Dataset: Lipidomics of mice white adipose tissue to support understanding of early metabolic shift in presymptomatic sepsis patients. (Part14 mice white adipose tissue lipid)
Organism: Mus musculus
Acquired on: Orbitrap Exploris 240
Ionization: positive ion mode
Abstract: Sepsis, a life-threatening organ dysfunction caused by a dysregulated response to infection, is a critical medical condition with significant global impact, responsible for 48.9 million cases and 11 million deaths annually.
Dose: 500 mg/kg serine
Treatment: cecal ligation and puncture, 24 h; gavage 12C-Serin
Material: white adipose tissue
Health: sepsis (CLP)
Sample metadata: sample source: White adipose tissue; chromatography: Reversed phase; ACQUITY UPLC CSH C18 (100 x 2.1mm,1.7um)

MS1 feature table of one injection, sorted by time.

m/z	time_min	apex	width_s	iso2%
742.282	13.71	1.3e6	3	61
1132.275	13.71	7.0e5	3	-
696.576	13.71	3.8e5	3	-
258.097	13.71	2.7e5	5	-
650.608	13.72	9.6e5	3	-
698.591	13.72	9.4e5	9	-
1442.256	13.72	7.2e5	5	-
714.602	13.72	5.7e5	4	-
1182.066	13.72	5.1e5	3	-
242.121	13.72	3.6e5	5	-
1386.194	13.73	1.2e6	5	-
747.468	13.73	5.8e5	4	-
702.489	13.73	3.6e5	4	-
679.482	13.74	2.0e6	4	-
685.498	13.74	1.7e6	4	-
656.563	13.74	9.4e5	4	-
694.446	13.74	6.5e5	4	-
236.168	13.74	5.0e5	7	-
1274.003	13.75	1.3e6	3	-
642.597	13.75	1.1e6	5	-
238.099	13.75	8.6e5	37	-
1040.335	13.75	3.3e5	5	-
725.511	13.76	1.7e6	6	-
1296.142	13.76	1.7e6	3	-
1352.206	13.76	1.1e6	3	-
667.528	13.77	2.0e6	4	-
964.780	13.77	6.9e5	16	-
676.589	13.77	4.1e5	5	-
653.572	13.78	1.4e6	4	-
980.333	13.78	1.4e6	3	86
227.451	13.78	6.9e5	7	-
765.578	13.78	6.8e5	17	-
341.306	13.78	6.3e5	3	-
634.539	13.80	1.3e6	7	-
734.514	13.80	9.3e5	5	-
936.748	13.80	7.6e5	7	-
689.521	13.80	6.1e5	4	-
628.195	13.80	5.6e5	15	-
1280.039	13.81	2.2e6	4	47
705.497	13.81	1.9e6	5	-
889.233	13.81	1.3e6	3	-
1302.023	13.81	1.2e6	3	-
764.639	13.81	1.1e6	6	-
683.582	13.81	9.6e5	3	-
1301.022	13.81	8.8e5	5	-
652.587	13.81	8.0e5	7	-
968.316	13.81	6.2e5	3	-
371.240	13.81	6.2e5	12	-
679.602	13.81	4.9e5	4	-
711.514	13.82	1.8e6	8	-
714.602	13.82	1.3e6	3	-
1060.255	13.82	1.2e6	5	-
1059.256	13.82	1.1e6	4	-
1058.255	13.82	7.5e5	7	-
611.542	13.82	7.2e5	4	-
666.569	13.83	1.4e6	5	-
701.485	13.83	6.7e5	7	-
730.598	13.84	2.3e6	7	-
790.654	13.84	8.9e5	5	-
773.484	13.84	6.1e5	8	-
537.535	13.84	5.3e5	20	-
620.597	13.84	4.5e5	3	-
1202.390	13.84	3.8e5	5	-
594.582	13.85	9.1e5	3	-
786.660	13.85	7.6e5	6	-
735.553	13.85	5.4e5	5	-
576.572	13.85	4.3e5	3	-
1143.224	13.85	2.7e5	3	-
1145.223	13.85	2.6e5	3	-
1075.289	13.86	2.0e6	3	-
1087.161	13.86	8.1e5	3	63
733.537	13.86	7.0e5	3	-
1264.200	13.86	7.0e5	3	-
1086.160	13.86	6.8e5	3	-
770.629	13.86	5.3e5	3	-
1278.222	13.86	5.0e5	3	-
756.610	13.86	4.5e5	3	-
1205.240	13.86	4.2e5	3	-
1204.239	13.86	3.4e5	3	-
758.630	13.86	3.0e5	5	-
1220.251	13.86	3.0e5	3	-
452.394	13.86	2.7e5	18	-
1218.254	13.86	2.4e5	3	-
1104.318	13.86	2.3e5	3	-
1130.350	13.87	1.1e6	4	-
1133.349	13.87	1.0e6	3	-
784.643	13.87	8.9e5	3	-
816.704	13.87	6.5e5	5	-
1203.391	13.87	3.8e5	5	-
463.131	13.87	2.7e5	81	-
432.280	13.87	2.5e5	121	-
350.254	13.87	2.3e5	5	-
628.378	13.87	1.9e5	3	-
692.582	13.88	2.1e6	5	-
748.644	13.88	9.6e5	4	-
1444.381	13.88	7.3e5	2	90
739.553	13.88	6.0e5	15	-
578.587	13.88	5.7e5	4	-
1269.266	13.88	5.0e5	3	-
1204.388	13.88	4.9e5	5	-
810.681	13.88	4.7e5	3	-
528.410	13.88	3.7e5	10	-
758.222	13.88	3.5e5	33	-
624.236	13.88	3.5e5	35	-
1286.127	13.88	3.3e5	3	-
684.614	13.88	3.0e5	5	-
1285.273	13.88	2.7e5	14	-
1323.320	13.88	2.5e5	4	-
710.395	13.88	2.2e5	9	-
695.601	13.88	2.2e5	5	-
690.604	13.89	1.1e6	3	-
950.802	13.89	6.1e5	4	-
628.552	13.89	6.0e5	6	-
731.513	13.89	4.7e5	3	-
263.237	13.89	4.1e5	5	-
297.082	13.89	3.8e5	137	-
789.683	13.89	3.7e5	4	-
1267.265	13.89	3.4e5	3	-
729.502	13.89	3.2e5	7	-
1306.054	13.89	2.8e5	3	-
992.811	13.89	2.7e5	5	-
727.499	13.89	2.3e5	3	-
372.102	13.89	2.3e5	6	-
1316.095	13.90	2.3e6	4	45
367.320	13.90	1.3e6	3	-
1083.257	13.90	1.3e6	3	49
1082.254	13.90	8.9e5	3	-
722.627	13.90	7.4e5	4	-
1442.257	13.90	5.1e5	13	-
922.770	13.90	4.6e5	5	-
754.599	13.90	4.1e5	3	-
678.603	13.90	3.5e5	4	-
978.834	13.90	2.7e5	5	-
344.228	13.90	2.5e5	5	-
616.463	13.90	1.8e5	5	-
698.255	13.92	1.2e6	5	-
1383.290	13.92	8.7e5	39	-
1387.289	13.92	2.9e5	4	-
1391.190	13.92	1.7e5	5	-
719.702	13.93	1.2e6	4	-
699.256	13.93	9.2e5	5	32
628.603	13.93	8.5e5	3	-
750.559	13.93	7.6e5	54	-
1444.256	13.93	5.8e5	13	-
848.514	13.93	2.1e5	5	-
722.528	13.94	1.8e6	25	-
620.598	13.94	1.4e6	4	-
668.594	13.94	1.1e6	3	-
684.203	13.94	5.7e5	31	-
1446.257	13.94	5.1e5	12	-
693.686	13.94	4.3e5	4	-
610.184	13.94	4.2e5	16	-
827.700	13.94	3.8e5	5	-
602.587	13.94	3.6e5	3	-
470.368	13.94	3.0e5	8	-
665.498	13.94	2.8e5	5	-
1130.349	13.95	1.7e6	5	95
1221.162	13.95	1.6e6	3	-
1261.372	13.95	1.5e6	5	-
1221.198	13.95	1.3e6	3	-
1241.273	13.95	1.0e6	4	101
1186.309	13.95	9.4e5	2	-
1247.355	13.95	8.6e5	3	-
355.070	13.95	7.7e5	5	-
686.440	13.95	5.2e5	19	-
1311.197	13.95	4.2e5	5	-
1207.322	13.95	3.8e5	3	-
424.363	13.95	3.4e5	15	-
804.489	13.95	2.9e5	31	-
1236.360	13.95	2.9e5	4	-
643.581	13.95	2.8e5	3	-
629.195	13.95	2.6e5	22	-
1190.314	13.96	1.7e6	5	-
1221.490	13.96	9.1e5	3	-
1116.243	13.96	8.8e5	4	91
1138.252	13.96	7.0e5	5	-
1173.307	13.96	6.8e5	3	62
1172.305	13.96	5.4e5	4	-
1176.297	13.96	5.4e5	5	64
1368.259	13.96	4.8e5	3	60
304.300	13.96	4.0e5	43	-
305.591	13.96	3.1e5	3	-
686.202	13.96	2.4e5	29	-
630.193	13.96	2.3e5	13	-
1136.253	13.97	1.4e6	8	-
1134.254	13.97	1.3e6	5	-
359.029	13.97	7.1e5	5	-
697.538	13.97	4.1e5	9	-
625.237	13.97	2.5e5	28	-
1162.281	13.97	2.4e5	5	-
823.666	13.98	6.8e5	5	-
299.062	13.98	5.9e5	6	-
701.409	13.98	5.4e5	16	-
713.513	13.98	3.0e5	10	-
1447.257	13.98	2.1e5	15	-
1237.178	13.99	1.4e6	3	-
1326.227	13.99	1.2e6	9	-
1082.370	13.99	1.0e6	3	74
1385.288	13.99	7.0e5	39	-
695.559	13.99	4.9e5	8	-
